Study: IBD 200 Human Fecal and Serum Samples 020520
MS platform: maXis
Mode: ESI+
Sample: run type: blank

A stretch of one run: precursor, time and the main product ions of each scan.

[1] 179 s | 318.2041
86.098	100
89.062	77
121.016	59
133.088	58
292.165	49
176.934	48
196.047	47
209.110	46
245.118	45
153.090	43
213.085	42
223.134	39
134.993	38
155.020	38
199.112	37
149.008	36
157.107	36
281.104	36
153.999	35
167.024	35
209.044	35
143.006	34

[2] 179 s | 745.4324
745.425	100
743.410	6
743.359	6
70.065	4
86.098	4
133.086	4
619.302	4
200.149	3
409.181	3
333.130	3
587.203	3
703.663	3
724.877	3
550.130	3
216.101	3
261.088	3
664.041	3
265.089	3
543.681	3
743.166	3
462.434	3
495.591	3

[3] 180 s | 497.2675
495.246	100
497.261	53
479.251	42
480.254	11
133.088	10
110.073	5
89.061	5
129.105	5
235.111	4
437.250	4
86.099	3
169.066	3
407.191	3
72.082	3
217.105	3
381.172	3
84.045	2
102.069	2
303.153	2
112.088	2
481.256	2
138.069	2

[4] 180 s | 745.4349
745.424	100
743.416	8
86.097	5
325.165	5
70.064	4
271.148	4
729.781	4
357.148	4
662.245	4
436.192	4
493.196	4
354.234	3
386.150	3
533.280	3
216.141	3
246.118	3
245.155	3
442.152	3
562.151	3
451.130	3
235.122	3
576.695	3

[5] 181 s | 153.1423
153.141	100
111.092	24
125.108	20
98.083	18
96.082	17
123.094	12
97.077	9
69.072	9
137.110	8
56.967	8
83.059	7
72.936	6

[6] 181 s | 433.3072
179.004	100
194.999	41
197.014	36
180.983	27
164.987	26
213.011	26
214.991	24
195.998	24
120.084	18
198.991	17
180.001	16
136.076	15
89.060	14
229.005	14
110.075	12
261.114	12
181.985	11
196.980	11
166.983	10
210.992	10
129.104	10
230.004	9

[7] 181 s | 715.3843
715.381	100
177.112	5
70.065	5
133.087	5
112.079	5
231.102	4
551.250	4
89.063	4
244.138	4
713.356	4
166.087	4
483.266	4
609.786	3
314.132	3
713.863	3
171.082	3
437.240	3
577.750	3
470.196	3
712.320	3
563.259	3
289.123	3

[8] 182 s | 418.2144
418.210	100
391.198	20
120.083	5
84.045	3
84.082	2
392.208	2
232.112	2
123.048	2
112.090	2
184.123	2
99.049	2
110.071	2
129.106	2
172.075	2
183.078	2
225.088	2
178.947	2
227.093	2
187.110	2
207.104	2
133.029	2
215.098	2

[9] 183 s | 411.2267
409.206	100
247.071	68
265.084	55
229.059	35
283.092	30
393.216	25
133.086	16
285.100	12
114.056	12
391.188	11
230.059	11
353.125	10
248.076	9
326.132	9
219.073	8
158.090	8
369.189	8
201.061	7
395.172	7
143.119	7
273.107	7
249.074	7

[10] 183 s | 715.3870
715.378	100
713.369	8
84.044	7
70.066	6
712.359	5
467.238	5
475.173	4
365.091	4
593.350	4
490.276	4
245.126	4
713.318	3
126.061	3
87.046	3
396.195	3
536.470	3
110.071	3
472.533	3
329.206	3
378.179	3
628.334	3
576.924	3

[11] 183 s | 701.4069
701.400	100
699.382	3
699.308	2
86.098	1
129.108	1
201.125	1
571.267	1
70.066	1
89.062	1
143.084	1
279.161	1
520.283	1
90.065	1
103.041	1
311.156	1
327.061	1
498.199	1
129.066	1
539.304	1
95.089	1
374.899	1
419.099	1

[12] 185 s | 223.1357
114.953	100
132.966	75
116.970	35
150.976	31
124.003	29
100.939	28
97.993	21
122.993	21
115.000	18
137.010	18
77.007	18
105.992	17
118.949	17
134.981	15
107.002	15
138.989	13
113.993	12
168.987	12
121.017	12
96.989	11
219.074	11
87.981	11

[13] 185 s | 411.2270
411.223	100
409.206	45
247.071	28
265.083	16
229.058	14
283.094	7
393.212	7
219.078	6
365.159	5
248.070	5
87.045	5
391.195	5
196.090	4
201.063	4
394.207	4
353.123	4
144.964	4
369.195	3
269.064	3
228.071	3
395.225	3
287.130	3

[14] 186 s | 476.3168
133.089	100
89.061	74
70.066	26
177.115	25
120.082	22
86.098	20
129.104	16
110.074	16
459.285	12
87.046	11
84.082	10
158.062	10
84.044	10
103.057	9
282.081	9
90.065	8
167.053	8
182.040	8
195.155	8
134.091	8
131.074	8
320.184	8

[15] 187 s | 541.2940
541.287	100
539.274	68
523.279	38
129.104	11
89.062	10
133.090	8
87.046	7
524.284	7
86.097	7
136.079	6
497.231	5
177.117	5
481.268	5
240.135	4
414.148	3
345.652	3
403.192	3
155.118	3
200.138	3
70.066	3
525.286	3
267.092	3

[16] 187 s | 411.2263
411.223	100
409.207	58
265.084	29
247.071	27
229.061	18
283.096	8
185.119	8
129.102	7
393.208	5
249.116	4
370.190	4
143.089	3
391.203	3
248.084	3
395.176	3
239.092	3
251.123	3
249.064	3
365.165	3
395.226	3
232.108	3
266.088	3

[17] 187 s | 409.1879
265.081	100
247.073	74
229.061	71
201.062	43
237.084	41
283.100	36
162.977	35
219.092	33
84.082	31
144.968	22
120.079	21
393.215	21
84.961	20
255.094	19
132.965	18
285.092	18
110.074	17
149.050	17
184.106	17
196.978	17
128.121	16
391.185	16

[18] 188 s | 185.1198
61.012	100
99.064	21
77.006	11
114.954	10
75.028	8
73.048	7
62.010	7
97.052	6
132.965	5
91.055	5
145.069	4
79.022	4
93.035	4
95.034	4
76.028	4
79.055	4
150.976	3
116.971	3
81.074	3
102.941	3
101.042	3

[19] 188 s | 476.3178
89.061	100
133.087	63
177.115	23
86.099	13
84.082	9
87.044	8
251.126	7
173.134	6
134.094	6
120.084	5
293.153	5
260.086	5
195.128	5
115.087	5
268.131	5
153.140	5
330.141	4
271.149	4
110.074	4
249.125	4
341.034	4
360.139	4

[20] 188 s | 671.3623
89.062	100
86.097	83
136.078	78
186.086	71
110.073	48
201.088	43
453.168	43
133.088	42
669.356	40
87.046	39
143.119	39
216.141	38
296.160	38
364.128	38
178.118	38
155.096	37
669.301	37
166.091	37
349.138	37
437.186	37
650.229	36
412.185	34

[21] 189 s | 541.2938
541.286	100
539.271	81
523.283	40
129.106	22
133.088	15
86.099	12
120.081	11
87.047	10
110.073	9
524.285	9
70.066	9
84.046	8
84.082	7
181.101	6
171.073	6
293.055	6
322.115	6
451.215	6
305.162	6
74.061	6
89.060	5
102.055	5

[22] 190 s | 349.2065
349.202	100
121.015	99
137.011	67
185.118	54
153.005	52
347.185	46
171.017	35
119.000	20
122.017	18
186.117	13
162.982	12
205.104	11
291.164	10
86.060	9
70.066	9
178.982	8
77.004	8
138.009	8
223.121	8
247.055	8
132.965	8
195.071	8

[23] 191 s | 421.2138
200.099	100
405.175	87
120.081	62
182.089	62
199.113	61
167.086	53
269.076	52
283.128	52
201.066	51
406.171	51
206.931	49
223.135	48
251.136	48
217.138	46
86.100	44
112.095	43
124.004	43
187.049	43
218.938	43
194.926	40
259.075	40
229.134	38

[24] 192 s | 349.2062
121.014	100
349.202	72
137.011	67
347.185	40
185.099	39
153.005	38
171.014	23
205.111	21
123.013	19
155.020	17
122.019	15
331.189	14
333.206	11
95.086	11
221.108	11
202.109	11
162.987	11
143.098	10
86.097	10
123.120	10
91.056	10
138.013	10

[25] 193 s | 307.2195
121.015	100
137.010	63
153.005	32
118.999	21
171.016	18
122.016	16
155.021	12
138.010	10
123.012	7
122.993	7
104.984	6
154.006	6
139.007	5
138.989	4
75.027	4
172.016	3
139.026	3
205.109	3
119.999	3
173.011	2

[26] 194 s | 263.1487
116.006	100
97.996	80
107.002	73
158.053	66
124.004	46
105.993	42
138.988	42
149.050	40
131.038	40
114.999	39
200.101	37
88.991	35
96.989	31
116.970	30
125.010	28
133.009	27
140.043	26
114.954	24
137.009	23
191.095	23
156.997	20
154.983	19

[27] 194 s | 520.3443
133.088	100
89.061	79
177.114	33
87.045	13
503.309	9
136.076	7
134.090	6
221.140	5
90.066	5
120.082	4
86.097	3
70.068	3
73.029	3
110.072	3
277.092	3
175.100	3
504.308	3
265.164	3
283.178	3
353.219	3
307.187	3
275.075	3

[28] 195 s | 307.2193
121.015	100
137.010	66
153.005	28
118.999	19
171.016	14
122.015	13
155.023	9
123.013	8
138.010	8
104.984	7
122.994	7
139.007	6
138.989	4
154.004	4
156.998	3
75.028	2

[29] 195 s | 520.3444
89.061	100
133.087	90
177.115	19
86.098	19
120.082	16
129.104	13
84.047	9
197.130	8
110.072	8
503.310	8
155.086	8
84.081	8
261.087	7
293.169	7
178.120	7
151.078	6
112.085	6
165.069	6
220.106	6
255.100	6
131.120	6
346.179	6

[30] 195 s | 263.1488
116.006	100
158.054	84
107.001	78
124.004	74
114.998	57
138.989	47
156.999	45
131.037	44
97.997	44
149.050	40
116.970	40
200.102	36
96.987	35
125.011	33
105.992	30
140.042	27
154.986	24
88.990	22
173.085	22
122.987	21
102.092	21
114.954	20

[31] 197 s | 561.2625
89.061	100
86.096	60
133.088	44
129.104	38
177.115	33
144.077	32
110.073	31
84.083	28
197.129	28
231.099	26
367.115	25
115.089	23
372.168	23
559.267	23
80.055	22
143.122	22
499.210	21
136.078	20
386.152	20
295.166	19
448.184	19
201.125	19

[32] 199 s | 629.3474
629.341	100
86.097	12
627.324	10
89.061	8
133.087	8
129.103	7
120.082	7
188.106	7
611.331	6
136.078	5
612.323	5
166.093	5
102.068	5
569.319	5
102.056	4
124.083	4
177.116	4
129.065	4
115.088	4
84.046	4
427.225	4
145.070	4

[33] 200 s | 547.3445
89.060	100
133.087	75
177.114	16
134.091	16
120.082	14
73.030	11
87.044	9
129.102	9
153.110	7
110.074	7
90.064	7
227.121	6
136.077	6
235.124	6
200.143	6
156.081	6
70.066	6
84.082	6
127.088	6
124.079	5
362.171	5
453.147	5

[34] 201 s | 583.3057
89.062	100
133.088	96
129.103	61
177.115	61
136.076	61
120.079	57
110.075	50
86.096	49
175.089	49
558.017	46
386.230	44
209.096	43
525.255	42
84.047	42
581.292	42
307.187	39
325.200	39
407.194	39
525.307	39
581.335	39
571.291	39
70.065	37

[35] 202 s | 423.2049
200.102	100
191.095	66
149.048	51
263.146	49
407.188	49
158.053	48
140.044	34
209.105	30
173.085	25
421.236	24
70.065	23
131.039	22
120.080	22
106.999	21
116.005	20
178.962	20
269.071	19
136.077	17
263.038	16
203.088	16
405.172	16
367.145	16

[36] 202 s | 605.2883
605.280	100
133.088	28
89.060	14
102.068	14
177.118	13
603.320	12
136.078	10
86.097	9
602.311	9
124.083	8
307.136	8
341.160	7
337.245	7
407.213	7
120.080	7
385.145	6
159.102	6
242.154	6
539.246	6
131.124	6
72.082	6
166.094	6

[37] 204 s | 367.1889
178.966	100
196.976	96
214.987	77
180.981	46
182.961	44
121.015	43
212.971	41
365.195	41
216.969	35
200.971	24
215.989	24
279.039	23
230.982	22
198.992	18
198.960	18
194.962	17
137.011	17
179.003	16
194.997	16
180.946	16
197.972	15
179.966	15

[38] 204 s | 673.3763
89.061	100
201.126	100
129.103	89
655.346	86
133.088	86
120.082	83
231.099	78
671.390	78
86.098	67
613.343	64
656.344	58
324.153	53
235.115	50
102.066	49
269.125	49
349.197	48
671.309	45
607.032	44
629.321	43
518.193	43
144.080	40
347.175	40

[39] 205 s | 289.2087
121.015	100
137.010	79
118.999	40
153.004	34
171.016	23
104.983	18
155.020	15
122.015	11
122.994	11
138.990	10
138.008	8
123.011	8
75.027	8
139.004	6
120.000	5
156.999	4
154.005	4
106.980	3
156.021	2
172.016	2

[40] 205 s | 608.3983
133.087	100
89.061	69
177.114	51
591.359	19
131.071	10
87.045	7
134.091	6
221.140	6
175.098	6
129.104	5
144.080	5
117.092	5
178.117	4
120.083	4
155.095	4
592.360	4
368.202	4
70.067	4
102.057	3
73.067	3
263.103	3
136.077	3

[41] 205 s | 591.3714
133.087	100
89.060	83
177.115	32
131.073	16
120.081	12
87.046	11
221.145	8
86.098	8
129.105	7
134.091	6
90.063	6
136.080	6
463.160	5
70.066	5
197.130	5
185.092	5
327.216	5
201.124	5
82.065	4
115.086	4
130.110	4
102.067	4

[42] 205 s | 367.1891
178.966	100
196.976	93
214.986	84
180.981	37
230.981	34
121.014	34
200.971	32
182.960	29
216.967	26
212.973	24
194.962	23
261.033	21
365.197	21
137.010	20
179.003	17
171.015	16
198.954	16
297.048	15
179.963	15
77.007	13
279.039	13
215.991	12

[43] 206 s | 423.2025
200.100	100
158.054	62
191.097	28
116.009	20
173.086	19
107.001	17
407.191	16
149.049	15
120.082	15
125.011	13
86.097	13
159.049	12
238.967	11
263.148	11
297.051	11
167.060	10
182.094	10
84.045	10
221.093	9
323.111	9
269.069	8
209.103	7

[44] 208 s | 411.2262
409.202	100
247.070	62
265.079	50
144.965	42
393.209	38
229.058	36
114.953	31
84.961	28
120.082	28
267.081	23
178.970	21
162.977	20
283.094	19
163.982	18
132.963	18
150.974	15
196.988	15
353.171	15
219.075	15
248.072	14
84.081	14
237.084	14

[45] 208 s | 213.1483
111.038	100
95.007	75
113.018	54
132.965	39
129.049	33
114.953	31
91.054	30
84.961	26
100.025	19
145.044	18
100.937	14
130.051	14
69.046	13
116.935	11
115.008	10
96.010	9
150.975	9
67.994	8
75.027	8
78.044	8
116.970	8
95.052	8

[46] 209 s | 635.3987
133.087	100
89.060	91
177.113	35
221.142	12
86.097	12
87.045	11
131.070	9
120.083	9
136.075	9
129.102	9
335.220	8
633.282	7
142.088	5
175.099	5
347.185	5
384.192	5
226.119	4
102.067	4
633.334	4
393.223	4
169.135	4
323.185	4

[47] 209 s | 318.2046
89.060	100
121.015	63
137.008	49
145.104	42
133.087	38
303.156	34
153.002	31
77.005	28
80.055	27
167.021	27
235.098	25
219.075	25
263.166	23
245.232	23
73.029	22
169.033	22
107.086	22
148.122	21
197.045	21
221.101	21
231.033	21
97.065	20

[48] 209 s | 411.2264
409.201	100
229.058	53
393.208	37
247.071	32
265.080	28
201.061	27
283.095	21
144.964	19
394.206	14
180.990	12
178.977	11
114.954	11
219.070	11
162.981	11
353.121	10
180.977	10
266.078	10
375.203	10
182.982	9
84.959	9
165.092	9
120.082	8

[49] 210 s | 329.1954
121.014	100
137.009	67
153.005	38
171.015	22
223.118	22
205.109	21
122.015	14
155.020	13
138.009	10
221.104	10
123.012	8
239.115	6
154.005	5
307.215	4
327.212	4
327.157	4
172.017	3
139.026	3
139.005	3
118.999	3
240.114	3
107.086	2

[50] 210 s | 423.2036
423.198	100
200.100	85
158.053	44
263.144	35
191.095	23
182.090	18
407.187	18
173.080	13
227.094	12
367.137	12
149.047	10
74.061	9
421.184	9
260.069	9
116.970	9
86.097	9
383.186	9
405.172	9
325.039	8
381.175	8
151.078	8
174.082	8

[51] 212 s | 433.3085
179.003	100
194.996	62
164.987	40
180.982	37
229.141	37
229.003	27
197.014	26
213.007	25
249.080	20
180.001	20
214.985	14
210.994	13
196.977	12
247.014	11
214.010	10
198.012	10
267.091	9
195.996	9
215.985	9
433.306	8
263.097	8
166.984	8

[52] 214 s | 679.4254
133.086	100
89.060	66
177.112	65
87.046	20
120.082	15
221.137	14
136.075	14
186.088	13
219.123	13
351.217	13
72.081	13
134.091	12
346.119	12
70.064	11
129.104	11
395.221	10
313.144	9
349.196	9
201.125	9
124.083	9
141.067	9
407.193	9

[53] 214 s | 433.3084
179.002	100
164.987	53
194.996	50
180.981	39
213.008	35
197.012	31
229.004	24
210.991	24
214.987	19
198.992	18
180.001	17
181.981	11
166.983	10
165.987	9
249.081	9
196.976	8
267.091	7
195.996	6
182.996	6
281.106	6
200.989	5
198.010	5

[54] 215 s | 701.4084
120.082	100
129.104	87
187.113	84
86.098	82
72.081	72
84.046	65
102.055	62
89.060	61
133.086	61
185.092	61
698.354	59
637.320	57
144.077	53
84.081	48
124.081	48
302.151	46
126.059	46
136.078	46
211.105	46
364.705	45
155.076	45

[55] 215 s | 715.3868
86.097	100
136.075	96
110.071	76
120.080	71
247.133	60
234.120	53
86.063	53
696.355	51
89.061	48
713.315	47
669.232	44
397.231	43
652.728	42
677.393	41
695.829	41
230.159	39
622.305	39
713.404	39
84.081	38
271.138	38
416.190	38
455.216	38

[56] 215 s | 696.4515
133.087	100
86.098	94
89.063	81
110.071	80
200.144	76
177.111	72
120.082	64
136.074	61
121.084	59
72.083	52
270.155	50
130.047	49
210.090	47
103.041	46
384.119	46
131.069	46
550.759	46
143.087	44
179.131	43
87.045	42
619.812	42
399.248	41

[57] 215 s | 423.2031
200.098	100
158.052	64
191.094	43
263.142	38
182.090	28
149.047	19
116.007	19
263.077	18
407.188	17
131.036	16
256.939	15
405.169	14
421.186	13
159.050	12
107.000	11
122.033	11
221.091	11
209.103	11
124.004	11
173.083	10
167.058	10
260.067	10

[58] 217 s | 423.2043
200.098	100
263.143	66
191.093	64
182.089	50
116.005	41
173.081	38
158.053	34
149.047	32
178.950	30
263.074	24
105.993	21
131.035	20
269.071	19
86.099	19
201.098	18
367.138	18
240.950	17
163.115	16
183.111	15
257.082	15
209.105	15
132.036	14

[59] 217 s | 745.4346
133.086	100

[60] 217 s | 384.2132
230.084	100
239.088	43
221.076	18
240.086	17
382.192	13
133.086	11
381.699	11
109.075	10
231.085	9
229.089	9
261.031	8
382.248	8
356.182	7
232.078	7
173.082	7
177.119	7
188.035	6
203.065	6
212.070	6
281.083	6
197.041	6
166.092	6

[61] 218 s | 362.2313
133.086	100
89.061	100
347.185	62
194.997	40
73.028	30
121.013	30
179.001	27
80.055	24
307.211	21
297.052	21
289.198	20
153.003	20
213.009	20
201.063	19
137.009	19
345.163	19
197.012	17
200.102	17
229.007	17
219.074	16
205.105	16
247.096	14

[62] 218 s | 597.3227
86.098	100
120.082	51
70.066	46
134.045	40
124.081	37
89.060	33
221.137	33
129.102	31
266.140	31
553.266	28
187.109	27
86.062	27
80.055	27
281.153	26
595.215	26
467.088	25
207.107	25
112.080	24
297.156	23
243.121	23
323.170	23
467.288	23

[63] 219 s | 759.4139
86.096	100
144.073	78
120.080	69
353.219	59
635.801	59
204.086	57
739.391	54
243.119	53
124.077	52
136.078	51
215.101	50
666.366	50
671.222	50
229.121	49
84.047	48
153.099	48
546.206	48
558.224	48
366.183	48
594.002	48
500.305	46
567.493	46
